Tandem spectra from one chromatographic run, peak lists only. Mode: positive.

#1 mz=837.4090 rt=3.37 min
MAJOR (over 15%): 215.138, 301.119, 306.148, 441.175, 515.245, 672.332, 794.413, 820.378, 837.406. MINOR (up to 15%): 279.132, 498.229, 614.351, 795.405, 803.374.

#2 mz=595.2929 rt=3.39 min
MAJOR (over 15%): 110.071, 129.103, 136.072, 201.083, 215.139, 229.151, 352.197, 397.211, 486.263, 510.291, 523.579, 592.317, 593.341, 595.301.

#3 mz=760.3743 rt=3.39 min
MAJOR (over 15%): 201.125, 226.121, 229.116, 229.155, 230.115, 245.076, 357.173, 498.237, 514.250, 515.249, 586.283, 717.358, 743.340, 760.378.

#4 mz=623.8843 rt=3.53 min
MAJOR (over 15%): 156.078, 229.153, 247.071, 346.140, 358.166, 621.328, 622.321, 623.887. MINOR (up to 15%): 129.103, 233.161, 263.139, 373.205, 441.196, 622.030.

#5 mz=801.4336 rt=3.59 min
MAJOR (over 15%): 670.337, 801.432. MINOR (up to 15%): 229.117, 240.133, 243.132, 245.182, 300.150, 428.211, 440.213, 520.744, 529.262, 642.344, 798.382, 799.421.

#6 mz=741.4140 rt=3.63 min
MAJOR (over 15%): 129.103, 185.126, 189.121, 229.154, 263.137, 272.121, 511.247, 610.317, 628.338, 741.407. MINOR (up to 15%): 217.077, 243.133, 290.169, 312.194.

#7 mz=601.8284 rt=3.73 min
MAJOR (over 15%): 136.076, 215.139, 229.154, 243.137, 263.140, 286.178, 295.166, 325.188, 333.683, 357.178, 358.167, 405.216, 508.779, 509.267.

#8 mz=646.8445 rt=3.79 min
MAJOR (over 15%): 120.078, 136.075, 182.083, 215.137, 229.119, 229.154, 243.133, 263.136, 283.128, 419.227, 456.248, 556.305, 644.327, 644.363.

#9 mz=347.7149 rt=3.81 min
MAJOR (over 15%): 86.097, 110.072, 178.133, 223.154, 251.150, 302.162, 344.172. MINOR (up to 15%): 132.102, 138.066, 224.159, 233.140, 252.153, 268.175, 345.173.

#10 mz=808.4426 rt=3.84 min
MAJOR (over 15%): 806.389, 806.462, 806.913, 808.443. MINOR (up to 15%): 215.140, 229.155, 350.168, 448.216, 504.272, 575.224, 680.370, 698.876, 805.379, 805.414.

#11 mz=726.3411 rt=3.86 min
MAJOR (over 15%): 726.340. MINOR (up to 15%): 129.102, 229.155, 294.181, 316.115, 355.159, 373.167, 477.217, 500.264, 680.265, 698.284, 723.365, 724.359, 724.416.

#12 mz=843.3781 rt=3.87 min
MAJOR (over 15%): 229.153, 230.156, 455.252, 840.430, 843.372. MINOR (up to 15%): 459.244, 472.307, 572.222, 584.234, 839.413, 840.926, 841.399, 841.439, 841.495.

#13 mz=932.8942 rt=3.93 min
MAJOR (over 15%): 245.186, 280.166, 429.271, 430.269, 516.303, 582.247, 697.284, 796.334, 858.851, 860.885, 861.150, 861.375, 861.627, 932.889.

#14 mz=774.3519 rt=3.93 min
MAJOR (over 15%): 231.060, 273.071, 388.097, 389.101, 473.187, 501.181, 502.185, 572.218, 573.222, 643.258. MINOR (up to 15%): 158.043, 201.124, 326.167, 455.177.

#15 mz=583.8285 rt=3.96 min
MAJOR (over 15%): 189.122, 200.103, 212.101, 214.120, 317.179, 324.147, 325.185, 327.203, 385.216, 413.217, 453.245, 498.304, 524.283, 526.296.

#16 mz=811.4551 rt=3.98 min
MAJOR (over 15%): 215.139, 229.153, 252.133, 323.205, 351.201, 567.279, 680.363, 811.451. MINOR (up to 15%): 155.079, 266.185, 324.210, 438.235, 549.261, 681.368.

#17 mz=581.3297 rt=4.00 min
MAJOR (over 15%): 129.102, 233.148, 581.329. MINOR (up to 15%): 187.143, 226.117, 229.154, 386.181, 398.274, 517.332, 548.286, 556.784, 557.298, 575.649, 575.993.

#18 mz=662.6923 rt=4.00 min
MAJOR (over 15%): 101.071, 145.097, 173.092, 215.139, 229.117, 229.153, 280.164, 299.170, 362.205, 415.255, 419.155, 446.239, 660.372, 662.691.

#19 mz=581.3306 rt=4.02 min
MAJOR (over 15%): 129.104, 226.119, 233.148, 581.329. MINOR (up to 15%): 132.099, 187.143, 215.137, 243.148, 515.221, 517.334, 528.300, 556.786, 557.289, 575.650.

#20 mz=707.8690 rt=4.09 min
MAJOR (over 15%): 86.096, 231.168, 413.236, 415.253, 416.256, 562.326, 576.305, 583.783, 584.282, 592.789, 640.322, 640.823, 649.328, 707.869.

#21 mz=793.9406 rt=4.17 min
MAJOR (over 15%): 790.447, 791.444, 793.942. MINOR (up to 15%): 279.131, 418.228, 511.289, 529.306, 530.309, 631.247, 658.341, 659.349, 776.381, 792.375, 792.439.

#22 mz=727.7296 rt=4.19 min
MAJOR (over 15%): 187.142, 215.137, 263.138, 415.251, 517.276, 725.405, 725.898, 726.134, 727.726. MINOR (up to 15%): 188.146, 229.155, 468.280, 615.337, 725.732.

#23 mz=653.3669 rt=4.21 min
MAJOR (over 15%): 86.097, 120.082, 203.139, 230.078, 263.096, 263.137, 279.135, 344.150, 349.150, 377.147, 463.220, 651.342, 651.379, 653.366.

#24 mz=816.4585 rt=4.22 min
MAJOR (over 15%): 120.081, 159.090, 215.138, 249.123, 300.169, 315.164, 428.249, 501.248, 517.294, 586.342, 596.322, 614.325, 727.422, 816.456.

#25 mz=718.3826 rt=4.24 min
MAJOR (over 15%): 120.079, 200.139, 229.153, 263.138, 264.138, 472.262, 571.328, 585.295, 716.407. MINOR (up to 15%): 201.122, 243.127, 276.141, 359.168, 556.301.

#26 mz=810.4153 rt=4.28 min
MAJOR (over 15%): 243.168, 263.134, 415.254, 521.234, 562.324, 742.871, 806.793, 807.142, 807.434, 807.478, 807.822, 807.879, 808.424, 810.420.

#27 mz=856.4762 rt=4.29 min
MAJOR (over 15%): 612.297, 856.474. MINOR (up to 15%): 217.114, 428.177, 514.266, 541.255, 613.303, 725.375, 843.620, 853.440, 854.105, 854.330, 854.416, 854.469.

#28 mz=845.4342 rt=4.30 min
MAJOR (over 15%): 415.251, 843.129, 843.386, 843.624, 843.875, 845.434. MINOR (up to 15%): 231.170, 276.132, 562.325, 777.903, 778.398, 787.407, 842.928, 843.449.

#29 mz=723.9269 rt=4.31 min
MAJOR (over 15%): 120.082, 187.145, 212.101, 215.139, 229.154, 299.166, 316.149, 317.185, 429.239, 509.817, 713.068, 721.407, 722.348, 723.937.

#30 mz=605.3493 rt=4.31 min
MAJOR (over 15%): 110.069, 120.080, 129.102, 166.086, 215.143, 249.121, 251.146, 263.139, 313.154, 314.155, 374.130, 428.286, 539.245, 591.354.

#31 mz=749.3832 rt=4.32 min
MAJOR (over 15%): 136.077, 229.157, 263.136, 348.152, 745.426, 746.423, 747.426, 749.383. MINOR (up to 15%): 120.083, 249.124, 373.169, 446.263, 486.251, 746.866.

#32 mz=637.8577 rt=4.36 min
MAJOR (over 15%): 110.070, 120.083, 129.103, 136.075, 219.149, 229.153, 247.145, 248.144, 460.250, 514.786, 565.320, 573.326, 579.322, 637.855.

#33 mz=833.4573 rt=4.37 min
MAJOR (over 15%): 215.137, 584.815, 665.372, 831.433, 831.932. MINOR (up to 15%): 229.151, 486.250, 585.328, 586.321, 614.352, 614.835, 665.877, 800.444, 830.929.

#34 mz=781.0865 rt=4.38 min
MAJOR (over 15%): 200.138, 228.135, 406.155, 705.039, 705.376, 705.706, 778.427, 781.082. MINOR (up to 15%): 201.140, 519.241, 702.379, 706.698, 777.399, 779.442.

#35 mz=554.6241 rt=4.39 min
MAJOR (over 15%): 120.080, 165.102, 230.077, 259.107, 276.134, 277.136, 279.170, 389.216. MINOR (up to 15%): 166.085, 202.083, 248.139, 343.159, 390.222, 517.307.

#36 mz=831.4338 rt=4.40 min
MAJOR (over 15%): 600.310, 831.435. MINOR (up to 15%): 229.158, 323.174, 456.227, 487.230, 583.295, 585.321, 601.317, 602.323, 714.876, 828.464, 828.952, 829.470.

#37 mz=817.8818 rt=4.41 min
MAJOR (over 15%): 120.081, 185.094, 187.142, 215.139, 229.150, 231.096, 314.150, 557.217, 685.377, 810.909, 811.127, 813.623, 813.872, 817.885.

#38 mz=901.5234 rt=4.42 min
MAJOR (over 15%): 415.218, 528.300, 641.390, 642.391, 770.429, 901.521. MINOR (up to 15%): 397.212, 416.219, 500.304, 529.300, 556.291, 657.342, 752.418, 771.429.

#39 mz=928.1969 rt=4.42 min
MAJOR (over 15%): 229.154, 279.134, 458.239, 535.291, 557.220, 632.256, 632.336, 669.367, 843.384, 925.496, 926.002, 926.456, 926.498, 928.192.

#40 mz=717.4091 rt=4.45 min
MAJOR (over 15%): 245.132, 358.212, 359.175, 360.211, 471.299, 472.257, 473.298, 571.324, 600.342, 717.407. MINOR (up to 15%): 173.127, 229.154, 473.259, 572.341.

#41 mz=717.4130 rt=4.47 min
MAJOR (over 15%): 245.127, 246.088, 358.214, 359.176, 359.219, 471.300, 472.257, 571.328, 600.337, 717.410. MINOR (up to 15%): 360.215, 487.260, 543.335, 601.341.

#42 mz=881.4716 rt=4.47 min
MAJOR (over 15%): 879.474, 881.462. MINOR (up to 15%): 132.099, 217.123, 300.190, 448.226, 601.325, 651.292, 727.393, 748.391, 749.401, 764.382, 877.913, 878.625.

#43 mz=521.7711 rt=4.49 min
MAJOR (over 15%): 120.081, 512.764. MINOR (up to 15%): 136.075, 213.086, 215.126, 217.135, 245.129, 249.119, 263.138, 267.132, 279.171, 358.218, 417.258, 513.253.

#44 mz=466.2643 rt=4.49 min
MAJOR (over 15%): 120.080, 132.101, 159.090, 159.113, 187.106, 269.162, 272.174, 287.170, 297.155, 373.191. MINOR (up to 15%): 121.085, 160.091, 167.090, 456.216.

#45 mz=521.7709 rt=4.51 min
MAJOR (over 15%): 120.081, 245.133, 249.121, 263.136, 267.133, 417.264, 512.769, 513.269. MINOR (up to 15%): 213.087, 217.135, 279.175, 389.262, 418.264, 496.246.

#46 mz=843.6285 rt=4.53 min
MAJOR (over 15%): 120.080, 279.168, 440.220, 513.276, 759.907, 760.910, 839.454, 839.959, 840.457, 840.960, 841.408, 841.453, 842.119, 843.632.

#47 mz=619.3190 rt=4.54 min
MAJOR (over 15%): 120.080, 129.101, 302.149, 619.326. MINOR (up to 15%): 86.094, 132.104, 136.076, 171.118, 201.121, 207.112, 235.106, 274.114, 303.151, 449.215.

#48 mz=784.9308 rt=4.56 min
MAJOR (over 15%): 186.121, 229.151, 279.175, 280.168, 313.184, 426.265, 554.319, 572.343, 589.798, 645.854, 646.344, 702.405, 702.893, 784.934.

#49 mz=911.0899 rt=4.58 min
MAJOR (over 15%): 908.469, 911.088. MINOR (up to 15%): 86.099, 120.080, 187.144, 188.145, 215.140, 502.250, 683.353, 861.111, 905.418, 905.765, 907.988, 909.463.

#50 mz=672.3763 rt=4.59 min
MAJOR (over 15%): 129.101, 136.074, 215.137, 229.118, 229.153, 342.204, 360.153, 361.172, 507.216, 525.235, 577.317, 643.409, 654.351, 672.378.

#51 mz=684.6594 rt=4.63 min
MAJOR (over 15%): 129.100, 159.093, 203.065, 229.156, 247.111, 248.114, 332.108. MINOR (up to 15%): 110.075, 120.078, 166.083, 187.088, 245.077, 258.162, 564.589.

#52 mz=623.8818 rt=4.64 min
MAJOR (over 15%): 86.100, 120.082, 129.101, 157.100, 185.164, 187.143, 215.135, 247.110, 621.342, 622.033. MINOR (up to 15%): 357.174, 500.272, 569.322, 622.172.

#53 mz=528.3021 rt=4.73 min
MAJOR (over 15%): 170.043, 173.128, 188.073, 197.128, 201.122, 205.081, 229.115, 229.151, 342.204, 425.239, 426.245, 510.337, 520.302. MINOR (up to 15%): 169.132.

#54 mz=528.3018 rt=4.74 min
MAJOR (over 15%): 86.098, 120.081, 145.061, 173.127, 197.127, 201.122, 205.081, 207.113, 229.115, 310.213, 425.239, 426.237, 510.345, 511.339.

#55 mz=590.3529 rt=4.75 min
MAJOR (over 15%): 201.120, 212.102, 229.117, 325.185, 341.216, 342.201, 343.206, 440.289, 441.271, 442.265, 509.268. MINOR (up to 15%): 167.086, 349.149, 425.243.

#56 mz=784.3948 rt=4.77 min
MAJOR (over 15%): 276.126, 277.120, 343.163, 347.157, 448.218, 624.823, 625.337, 676.352, 732.909, 739.872, 740.892, 782.437, 782.499, 782.674.

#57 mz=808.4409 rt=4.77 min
MAJOR (over 15%): 229.154, 230.157, 808.442. MINOR (up to 15%): 437.146, 588.297, 612.336, 644.329, 644.837, 693.879, 694.369, 694.879, 751.902, 758.858, 806.428.

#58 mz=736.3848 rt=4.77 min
MAJOR (over 15%): 159.097, 173.127, 215.140, 227.179, 229.156, 230.152, 732.920. MINOR (up to 15%): 177.117, 245.184, 438.198, 448.236, 680.849, 692.365, 734.344.

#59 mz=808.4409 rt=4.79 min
MAJOR (over 15%): 187.110, 229.154, 230.158, 694.361. MINOR (up to 15%): 131.082, 185.128, 279.134, 515.309, 543.285, 560.251, 693.867, 804.407, 804.805, 806.066.

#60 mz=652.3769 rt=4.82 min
MAJOR (over 15%): 120.082, 229.153, 359.177, 372.156, 440.293, 442.266, 472.256, 473.257, 485.250, 571.328. MINOR (up to 15%): 129.101, 212.100, 230.158, 243.118.

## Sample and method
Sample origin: Homo sapiens
Instrument: maXis
Method: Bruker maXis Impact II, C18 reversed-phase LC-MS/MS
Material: sputum
Extract: ethyl acetate and methanol
Clinical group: cystic fibrosis
Dataset: Longitudinal CF Sputum Samples
